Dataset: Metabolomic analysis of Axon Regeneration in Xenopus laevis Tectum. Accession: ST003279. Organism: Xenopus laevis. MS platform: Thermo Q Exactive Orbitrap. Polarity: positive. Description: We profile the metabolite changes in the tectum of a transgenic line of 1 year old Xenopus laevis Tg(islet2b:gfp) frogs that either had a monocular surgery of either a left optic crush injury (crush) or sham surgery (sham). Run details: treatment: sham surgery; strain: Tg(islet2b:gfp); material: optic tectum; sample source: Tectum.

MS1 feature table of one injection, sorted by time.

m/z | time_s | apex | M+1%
342.336 | 854 | 2.4e5 | 24
360.361 | 854 | 2.3e5 | 26
144.982 | 854 | 2.2e5 | -
217.104 | 854 | 2.2e5 | 6
263.088 | 854 | 2.2e5 | 15
153.138 | 854 | 1.9e5 | 7
296.294 | 854 | 1.8e5 | 21
313.197 | 854 | 1.7e5 | 17
116.107 | 854 | 1.7e5 | 8
353.144 | 854 | 1.7e5 | 26
139.123 | 854 | 1.6e5 | 7
215.125 | 854 | 1.5e5 | 9
130.159 | 854 | 1.3e5 | 9
305.156 | 854 | 1.2e5 | -
346.309 | 854 | 1.2e5 | 15
597.338 | 854 | 1.2e5 | 35
196.205 | 854 | 1.1e5 | 12
576.409 | 854 | 1.1e5 | 40
261.130 | 854 | 1.1e5 | 7
74.097 | 858 | 4.9e5 | -
102.091 | 858 | 2.3e5 | -
83.061 | 860 | 1.2e6 | 6
146.117 | 860 | 1.2e6 | 6
111.092 | 860 | 1.1e6 | 7
304.299 | 860 | 1.0e6 | 20
282.315 | 860 | 1.0e6 | 17
352.181 | 860 | 1.0e6 | 20
102.128 | 860 | 9.0e5 | 6
279.093 | 860 | 9.0e5 | 20
203.175 | 860 | 7.8e5 | 9
118.123 | 860 | 7.5e5 | 6
256.299 | 860 | 7.0e5 | 21
273.166 | 860 | 6.9e5 | 11
300.325 | 860 | 6.2e5 | 20
132.102 | 860 | 5.9e5 | 8
79.990 | 860 | 5.6e5 | -
324.150 | 860 | 5.2e5 | 18
125.107 | 860 | 4.5e5 | 7
155.144 | 860 | 4.3e5 | -
100.112 | 860 | 4.1e5 | -
342.336 | 860 | 3.9e5 | 18
360.361 | 860 | 3.6e5 | 31
144.982 | 860 | 3.5e5 | 4
103.095 | 860 | 3.3e5 | -
95.061 | 860 | 3.2e5 | -
139.123 | 860 | 3.1e5 | -
296.294 | 860 | 3.1e5 | 19
116.107 | 860 | 3.0e5 | 9
153.138 | 860 | 2.8e5 | -
353.144 | 860 | 2.7e5 | 30
263.088 | 860 | 2.6e5 | 20
130.159 | 860 | 2.6e5 | -
81.045 | 860 | 2.5e5 | -
313.198 | 860 | 2.5e5 | 16
123.079 | 860 | 2.5e5 | -
196.206 | 860 | 2.1e5 | 17
312.289 | 860 | 2.1e5 | 14
215.125 | 860 | 2.0e5 | -
346.309 | 860 | 2.0e5 | 20
193.133 | 860 | 2.0e5 | -
305.156 | 860 | 1.9e5 | 11
337.145 | 860 | 1.8e5 | -
620.435 | 860 | 1.8e5 | 24
119.118 | 860 | 1.7e5 | -
261.130 | 860 | 1.7e5 | -
597.338 | 860 | 1.6e5 | 34
576.409 | 860 | 1.6e5 | 28
685.391 | 860 | 1.6e5 | 22
158.154 | 860 | 1.6e5 | -
641.364 | 860 | 1.5e5 | 36
182.190 | 860 | 1.5e5 | -
205.191 | 860 | 1.5e5 | -
532.383 | 860 | 1.4e5 | 48
141.138 | 860 | 1.4e5 | -
349.182 | 860 | 1.4e5 | -
118.086 | 860 | 1.4e5 | -
101.108 | 860 | 1.4e5 | -
277.113 | 860 | 1.4e5 | -
240.180 | 860 | 1.4e5 | -
308.242 | 860 | 1.4e5 | -
202.180 | 860 | 1.3e5 | -
664.461 | 860 | 1.3e5 | -
318.291 | 860 | 1.3e5 | -
226.951 | 860 | 1.3e5 | -
296.242 | 860 | 1.3e5 | -
553.312 | 860 | 1.3e5 | 26
114.128 | 860 | 1.3e5 | -
255.156 | 860 | 1.2e5 | -
314.304 | 860 | 1.2e5 | -
280.299 | 860 | 1.2e5 | -
150.127 | 860 | 1.2e5 | -
493.312 | 860 | 1.1e5 | 29
389.177 | 860 | 1.1e5 | 28
318.278 | 860 | 1.1e5 | -
344.227 | 860 | 1.1e5 | -
340.320 | 860 | 1.1e5 | 20
330.315 | 860 | 1.1e5 | 28
537.338 | 860 | 1.1e5 | 24
488.357 | 860 | 1.1e5 | 27
270.278 | 860 | 1.1e5 | -
509.286 | 860 | 1.1e5 | -
94.065 | 860 | 1.0e5 | -
336.273 | 860 | 1.0e5 | -
115.123 | 864 | 1.1e5 | -
87.714 | 864 | 1.1e5 | -
342.336 | 866 | 1.0e6 | 19
125.107 | 866 | 9.6e5 | 5
360.361 | 866 | 9.5e5 | 25
87.100 | 866 | 9.2e5 | -
155.144 | 866 | 8.9e5 | -
324.150 | 866 | 8.7e5 | 18
296.294 | 866 | 8.6e5 | 17
153.138 | 866 | 8.1e5 | 7
263.088 | 866 | 7.5e5 | 17
353.144 | 866 | 7.4e5 | 29
217.104 | 866 | 7.3e5 | 8
75.100 | 866 | 7.0e5 | -
313.197 | 866 | 6.4e5 | 15
116.107 | 866 | 6.3e5 | -
139.123 | 866 | 5.8e5 | 10
597.338 | 866 | 5.8e5 | 26
130.159 | 866 | 5.5e5 | -
312.289 | 866 | 5.4e5 | 13
144.982 | 866 | 5.3e5 | -
100.112 | 866 | 5.0e5 | -
641.364 | 866 | 4.9e5 | 36
305.156 | 866 | 4.7e5 | -
346.309 | 866 | 4.7e5 | 26
261.130 | 866 | 4.5e5 | -
95.061 | 866 | 4.5e5 | -
87.092 | 866 | 4.2e5 | -
620.435 | 866 | 4.2e5 | 33
685.390 | 866 | 4.2e5 | 28
553.312 | 866 | 4.2e5 | 32
576.409 | 866 | 3.9e5 | 36
119.118 | 866 | 3.8e5 | -
277.113 | 866 | 3.7e5 | 24
270.278 | 866 | 3.6e5 | 17
532.383 | 866 | 3.5e5 | 32
493.312 | 866 | 3.4e5 | 22
314.304 | 866 | 3.4e5 | -
196.205 | 866 | 3.3e5 | 12
158.154 | 866 | 3.1e5 | -
365.156 | 866 | 3.1e5 | -
664.461 | 866 | 3.1e5 | 30
141.138 | 866 | 3.1e5 | -
318.278 | 866 | 3.1e5 | -
318.291 | 866 | 3.0e5 | -
215.125 | 866 | 2.9e5 | -
150.127 | 866 | 2.7e5 | -
331.208 | 866 | 2.6e5 | -
388.253 | 866 | 2.6e5 | -
409.182 | 866 | 2.6e5 | -
302.283 | 866 | 2.6e5 | 26
330.314 | 866 | 2.6e5 | -
509.286 | 866 | 2.5e5 | 25
337.145 | 866 | 2.5e5 | 29
254.283 | 866 | 2.5e5 | -
349.182 | 866 | 2.5e5 | -
537.338 | 866 | 2.4e5 | 31
280.299 | 866 | 2.4e5 | 27
193.181 | 866 | 2.4e5 | -
121.016 | 866 | 2.4e5 | -
308.242 | 866 | 2.4e5 | -
202.180 | 866 | 2.4e5 | -
123.079 | 866 | 2.4e5 | -
340.320 | 866 | 2.3e5 | 26
193.133 | 866 | 2.3e5 | -
146.980 | 866 | 2.2e5 | 2
277.104 | 866 | 2.2e5 | -
127.123 | 866 | 2.2e5 | -
182.190 | 866 | 2.2e5 | -
321.130 | 866 | 2.2e5 | 32
255.156 | 866 | 2.2e5 | -
114.128 | 866 | 2.2e5 | -
708.487 | 866 | 2.2e5 | 41
205.190 | 866 | 2.1e5 | -
326.377 | 866 | 2.1e5 | -
118.086 | 866 | 2.1e5 | -
729.416 | 866 | 2.1e5 | 35
344.227 | 866 | 2.1e5 | -
226.951 | 866 | 2.0e5 | -
581.364 | 866 | 2.0e5 | 33
336.273 | 866 | 1.9e5 | -
453.208 | 866 | 1.9e5 | -
126.128 | 866 | 1.9e5 | -
160.133 | 866 | 1.9e5 | -
389.176 | 866 | 1.8e5 | 30
488.356 | 866 | 1.8e5 | 52
296.242 | 866 | 1.8e5 | -
240.180 | 866 | 1.8e5 | -
129.138 | 866 | 1.8e5 | -
169.169 | 866 | 1.8e5 | -
294.278 | 866 | 1.8e5 | -
228.268 | 866 | 1.8e5 | -
348.325 | 866 | 1.8e5 | -
371.091 | 866 | 1.7e5 | -
368.351 | 866 | 1.7e5 | -
356.315 | 866 | 1.7e5 | -
101.108 | 866 | 1.7e5 | -
81.988 | 866 | 1.7e5 | -
272.294 | 866 | 1.7e5 | -
188.164 | 866 | 1.7e5 | -
172.169 | 866 | 1.7e5 | -
449.286 | 866 | 1.7e5 | -
122.096 | 866 | 1.7e5 | -
144.138 | 866 | 1.6e5 | -
393.208 | 866 | 1.6e5 | -
625.390 | 866 | 1.5e5 | -
108.081 | 866 | 1.5e5 | -
497.234 | 866 | 1.5e5 | -
773.442 | 866 | 1.5e5 | -
136.112 | 866 | 1.5e5 | -
368.424 | 866 | 1.4e5 | 25
186.185 | 866 | 1.4e5 | -
174.148 | 866 | 1.4e5 | -
432.279 | 866 | 1.4e5 | -
233.201 | 866 | 1.4e5 | -
444.331 | 866 | 1.4e5 | -
120.081 | 866 | 1.4e5 | -
148.133 | 866 | 1.4e5 | -
268.211 | 866 | 1.4e5 | -
587.273 | 866 | 1.3e5 | -
169.133 | 866 | 1.3e5 | -
183.149 | 866 | 1.3e5 | -
200.200 | 866 | 1.3e5 | -
437.234 | 866 | 1.3e5 | -
374.340 | 866 | 1.3e5 | -
270.315 | 866 | 1.3e5 | -
752.513 | 866 | 1.2e5 | 47
631.300 | 866 | 1.2e5 | -
251.185 | 866 | 1.2e5 | -
86.098 | 866 | 1.2e5 | -
228.231 | 866 | 1.2e5 | -
320.293 | 866 | 1.2e5 | -
222.169 | 866 | 1.2e5 | -
669.416 | 866 | 1.2e5 | 27
106.065 | 866 | 1.1e5 | -
320.289 | 866 | 1.1e5 | -
214.216 | 866 | 1.1e5 | -
370.366 | 866 | 1.1e5 | -
212.149 | 866 | 1.1e5 | -
116.143 | 866 | 1.1e5 | -
328.320 | 866 | 1.1e5 | -
796.539 | 866 | 1.1e5 | 44
250.200 | 866 | 1.1e5 | -
242.247 | 866 | 1.0e5 | -
130.122 | 866 | 1.0e5 | -
74.097 | 873 | 1.3e6 | -
83.061 | 873 | 2.1e5 | -
111.092 | 873 | 2.1e5 | 11
113.107 | 874 | 1.3e6 | 8
74.097 | 874 | 8.8e5 | -
102.091 | 874 | 6.3e5 | -
298.309 | 874 | 4.3e5 | 20
332.330 | 874 | 4.1e5 | 25
352.181 | 874 | 3.8e5 | 24
304.299 | 874 | 3.5e5 | 21
279.092 | 874 | 3.4e5 | 18
146.117 | 874 | 3.3e5 | 9
282.315 | 874 | 2.8e5 | 23
118.123 | 874 | 2.4e5 | 5
256.299 | 874 | 2.1e5 | -
203.175 | 874 | 2.0e5 | 9
300.325 | 874 | 1.8e5 | 19
324.150 | 874 | 1.6e5 | 21
125.107 | 874 | 1.6e5 | 9
79.990 | 874 | 1.5e5 | -
116.107 | 874 | 1.1e5 | 8
342.335 | 874 | 1.1e5 | -
296.294 | 874 | 1.1e5 | -
360.361 | 874 | 1.0e5 | 30
102.091 | 878 | 4.7e5 | -
83.061 | 878 | 1.5e5 | -
88.112 | 881 | 7.1e5 | 6
105.111 | 881 | 6.3e5 | 2
87.100 | 881 | 1.7e5 | -
113.107 | 882 | 1.0e6 | -
105.042 | 882 | 6.4e5 | 5
167.154 | 882 | 4.9e5 | -
111.092 | 882 | 2.7e5 | 9
144.982 | 882 | 2.5e5 | 4
79.990 | 882 | 2.5e5 | -
118.123 | 882 | 1.9e5 | -
273.166 | 882 | 1.8e5 | -
155.144 | 882 | 1.1e5 | -
146.117 | 885 | 4.3e5 | -
279.093 | 885 | 3.3e5 | 19
352.181 | 885 | 2.7e5 | 24
132.102 | 885 | 2.1e5 | -
125.107 | 885 | 1.7e5 | 7
324.150 | 885 | 1.3e5 | 22
111.092 | 891 | 1.3e6 | 6
332.330 | 891 | 1.1e6 | 25
298.310 | 891 | 1.1e6 | 18
167.154 | 891 | 1.1e6 | 11
83.061 | 891 | 1.0e6 | 5
146.117 | 891 | 9.6e5 | 7
304.299 | 891 | 8.4e5 | 22
282.315 | 891 | 7.7e5 | 17
87.100 | 891 | 7.1e5 | -
256.299 | 891 | 5.6e5 | 17
97.076 | 891 | 5.2e5 | 5
118.123 | 891 | 5.0e5 | 5
203.175 | 891 | 5.0e5 | 11
300.325 | 891 | 4.8e5 | 21
79.990 | 891 | 4.7e5 | -
132.102 | 891 | 4.3e5 | 8
125.107 | 891 | 4.0e5 | 7
95.061 | 891 | 3.9e5 | -
324.150 | 891 | 3.5e5 | 17
100.112 | 891 | 3.2e5 | 5
342.336 | 891 | 3.0e5 | 29
360.361 | 891 | 2.8e5 | 29
155.144 | 891 | 2.7e5 | 5
263.088 | 891 | 2.4e5 | 25
139.123 | 891 | 2.3e5 | 9
114.111 | 891 | 2.3e5 | -
153.138 | 891 | 2.3e5 | 9
296.294 | 891 | 2.3e5 | 20
116.107 | 891 | 2.1e5 | -
130.159 | 891 | 2.0e5 | 9
87.092 | 891 | 1.8e5 | -
597.338 | 891 | 1.8e5 | 28
81.045 | 891 | 1.7e5 | -
620.435 | 891 | 1.6e5 | 34
576.409 | 891 | 1.6e5 | 37
123.079 | 891 | 1.6e5 | -
346.309 | 891 | 1.5e5 | 19
532.383 | 891 | 1.5e5 | 26
641.364 | 891 | 1.5e5 | 37
89.116 | 891 | 1.5e5 | -
305.156 | 891 | 1.4e5 | 11
553.312 | 891 | 1.3e5 | 32
312.289 | 891 | 1.3e5 | 22
119.118 | 891 | 1.2e5 | -
685.390 | 891 | 1.2e5 | 36
277.113 | 891 | 1.1e5 | 20
664.461 | 891 | 1.1e5 | 34
101.108 | 891 | 1.1e5 | -
352.181 | 892 | 6.5e5 | 22
273.166 | 892 | 3.7e5 | 13
353.144 | 892 | 2.4e5 | 30
217.104 | 892 | 2.0e5 | 8
313.197 | 892 | 1.6e5 | 16
141.138 | 892 | 1.3e5 | -
261.130 | 892 | 1.2e5 | -
196.205 | 892 | 1.1e5 | 16
193.133 | 892 | 1.1e5 | 12
279.092 | 893 | 6.3e5 | 18
215.125 | 893 | 1.2e5 | -
74.097 | 898 | 7.0e5 | -
